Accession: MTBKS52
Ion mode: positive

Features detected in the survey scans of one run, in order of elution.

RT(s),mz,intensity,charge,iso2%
1028,541.553,1.0e1,-,-
1028,173.084,8.8e0,-,-
1029,663.676,1.9e1,-,-
1029,549.518,1.9e1,-,-
1029,391.289,1.8e1,-,-
1029,229.144,1.5e1,-,-
1029,112.087,9.1e0,-,-
1029,627.568,6.1e0,-,-
1029,604.577,3.5e1,-,-
1029,690.691,3.1e1,-,-
1029,568.590,2.7e1,-,-
1029,158.965,1.5e1,-,-
1029,105.960,1.2e1,-,-
1029,667.684,1.0e1,-,-
1029,171.149,9.1e0,-,-
1030,552.549,3.7e1,-,-
1030,550.543,3.1e1,-,-
1030,633.598,2.1e1,-,-
1030,630.589,2.0e1,-,-
1030,102.091,1.9e1,-,-
1030,617.589,1.2e1,-,-
1030,658.607,2.3e1,-,-
1030,510.491,2.3e1,-,-
1030,551.531,2.3e1,-,-
1030,215.128,2.2e1,-,-
1030,571.498,2.0e1,-,-
1030,588.549,1.8e1,-,-
1030,111.018,1.8e1,-,-
1031,564.556,3.5e1,-,-
1031,265.971,2.8e1,-,-
1031,662.644,2.7e1,-,-
1031,575.413,2.3e1,-,-
1031,621.614,1.9e1,-,-
1031,508.489,1.6e1,-,-
1031,702.697,1.5e1,-,-
1031,542.568,1.2e1,-,-
1031,708.752,1.0e1,-,-
1031,139.992,8.2e0,-,-
1031,118.972,4.1e0,-,-
1032,538.542,3.5e1,-,-
1032,419.319,3.3e1,-,-
1032,638.660,3.2e1,-,-
1032,642.600,2.0e1,-,-
1032,628.579,1.9e1,-,-
1032,147.939,1.1e1,-,-
1032,149.021,1.1e1,-,-
1032,495.465,1.0e1,-,-
1032,632.621,3.4e1,-,-
1032,664.661,2.8e1,-,-
1032,602.575,2.7e1,-,-
1032,699.236,1.9e1,-,-
1032,563.532,1.9e1,-,-
1032,546.498,1.9e1,-,-
1032,700.668,1.5e1,-,-
1032,691.695,1.3e1,-,-
1032,701.646,8.2e0,-,-
1033,562.541,2.5e1,-,-
1033,721.569,6.1e0,-,-
1033,548.514,2.9e1,-,-
1033,764.542,1.4e1,-,-
1034,624.641,2.7e1,-,-
1034,644.618,2.5e1,-,-
1034,587.522,1.5e1,-,-
1034,744.730,1.0e1,-,-
1034,576.434,8.3e0,-,-
1034,413.280,3.7e1,-,-
1034,636.644,3.3e1,-,-
1034,124.086,1.5e1,-,-
1034,571.471,1.3e1,-,-
1034,671.647,1.2e1,-,-
1035,538.536,3.1e1,-,-
1035,672.634,2.5e1,-,-
1035,581.580,2.0e1,-,-
1035,698.224,1.6e1,-,-
1035,682.623,9.2e0,-,-
1035,632.606,3.5e1,-,-
1035,565.553,2.6e1,-,-
1035,539.540,2.2e1,-,-
1035,649.641,1.9e1,-,-
1035,692.709,1.6e1,-,-
1035,556.575,1.5e1,-,-
1035,927.290,8.1e0,-,-
1035,407.351,7.2e0,-,-
1036,676.664,3.1e1,-,-
1036,540.552,2.9e1,-,-
1036,508.475,2.6e1,-,-
1036,526.432,2.5e1,-,-
1036,603.574,2.0e1,-,-
1036,569.568,1.3e1,-,-
1036,105.957,1.3e1,-,-
1036,561.520,2.2e1,-,-
1036,642.576,1.8e1,-,-
1036,393.301,1.4e1,-,-
1037,441.311,2.1e1,-,-
1037,718.730,1.7e1,-,-
1037,535.507,1.6e1,-,-
1037,730.722,1.6e1,-,-
1037,197.976,7.1e0,-,-
1037,650.656,3.4e1,-,-
1037,355.284,2.8e1,-,-
1037,680.671,1.6e1,-,-
1037,484.497,1.6e1,-,-
1037,960.600,1.2e1,-,-
1037,112.084,1.1e1,-,-
1038,621.621,1.8e1,-,-
1038,444.341,1.0e1,-,-
1038,487.361,3.2e1,-,-
1038,399.317,3.0e1,-,-
1038,551.537,2.6e1,-,-
1038,651.670,1.9e1,-,-
1038,103.961,1.9e1,-,-
1038,532.386,1.1e1,-,-
1039,129.990,2.1e1,-,-
1039,391.284,1.7e1,-,-
1039,601.543,1.3e1,-,-
1039,528.549,1.1e1,-,-
1039,157.083,8.4e0,-,-
1039,544.478,8.4e0,-,-
1039,145.985,7.1e0,-,-
1039,524.512,2.5e1,-,-
1040,339.350,3.1e1,-,-
1040,552.546,2.9e1,-,-
1040,674.658,2.7e1,-,-
1040,574.534,2.2e1,-,-
1040,331.216,1.4e1,-,-
1040,102.097,1.0e1,-,-
1040,671.640,9.1e0,-,-
1040,226.959,3.1e1,-,-
1040,588.552,3.0e1,-,-
1040,617.588,1.7e1,-,-
1040,675.683,1.5e1,-,-
1040,626.559,1.4e1,-,-
1040,250.186,1.2e1,-,-
1040,493.444,8.1e0,-,-
1041,399.311,3.2e1,-,-
1041,103.958,2.0e1,-,-
1041,732.723,1.6e1,-,-
1041,758.756,6.1e0,-,-
1041,554.568,3.6e1,-,-
1041,215.130,2.7e1,-,-
1041,664.672,2.4e1,-,-
1041,158.964,2.2e1,-,-
1041,666.701,1.7e1,-,-
1041,516.442,9.1e0,-,-
1042,217.108,3.3e1,-,-
1042,597.628,2.3e1,-,-
1042,616.570,2.2e1,-,-
1042,591.563,1.7e1,-,-
1042,521.481,1.1e1,-,-
1042,500.526,9.7e0,-,-
1042,236.976,9.1e0,-,-
1042,660.648,3.2e1,-,-
1042,534.498,2.3e1,-,-
1042,656.601,1.6e1,-,-
1043,265.967,2.6e1,-,-
1043,537.508,2.6e1,-,-
1043,621.432,2.3e1,-,-
1043,649.655,2.0e1,-,-
1043,547.504,1.4e1,-,-
1043,549.503,2.0e1,-,-
1043,535.505,1.5e1,-,-
1044,664.656,2.8e1,-,-
1044,129.989,2.3e1,-,-
1044,553.561,1.7e1,-,-
1044,301.162,1.2e1,-,-
1044,112.086,8.7e0,-,-
1044,709.687,5.1e0,-,-
1044,540.544,2.7e1,-,-
1044,105.960,1.1e1,-,-
1045,562.530,3.2e1,-,-
1045,399.318,2.5e1,-,-
1045,496.486,1.3e1,-,-
1045,524.532,2.5e1,-,-
1045,492.444,1.1e1,-,-
1046,904.521,3.2e1,-,-
1046,452.414,1.2e1,-,-
1046,728.704,1.2e1,-,-
1046,734.767,1.0e1,-,-
1046,421.346,8.3e0,-,-
1046,581.581,3.1e1,-,-
1047,813.503,3.3e1,-,-
1047,628.571,2.1e1,-,-
1047,531.392,1.6e1,-,-
1047,591.571,1.6e1,-,-
1047,558.509,1.5e1,-,-
1047,171.151,8.3e0,-,-
1047,593.576,2.3e1,-,-
1047,549.512,2.1e1,-,-
1047,605.584,2.1e1,-,-
1047,600.532,1.9e1,-,-
1047,673.621,1.6e1,-,-
1048,575.438,2.1e1,-,-
1048,539.531,2.0e1,-,-
1048,692.720,2.0e1,-,-
1048,587.523,1.2e1,-,-
1048,527.562,1.0e1,-,-
1048,226.953,2.8e1,-,-
1048,616.583,2.6e1,-,-
1048,535.493,1.9e1,-,-
1048,586.538,1.9e1,-,-
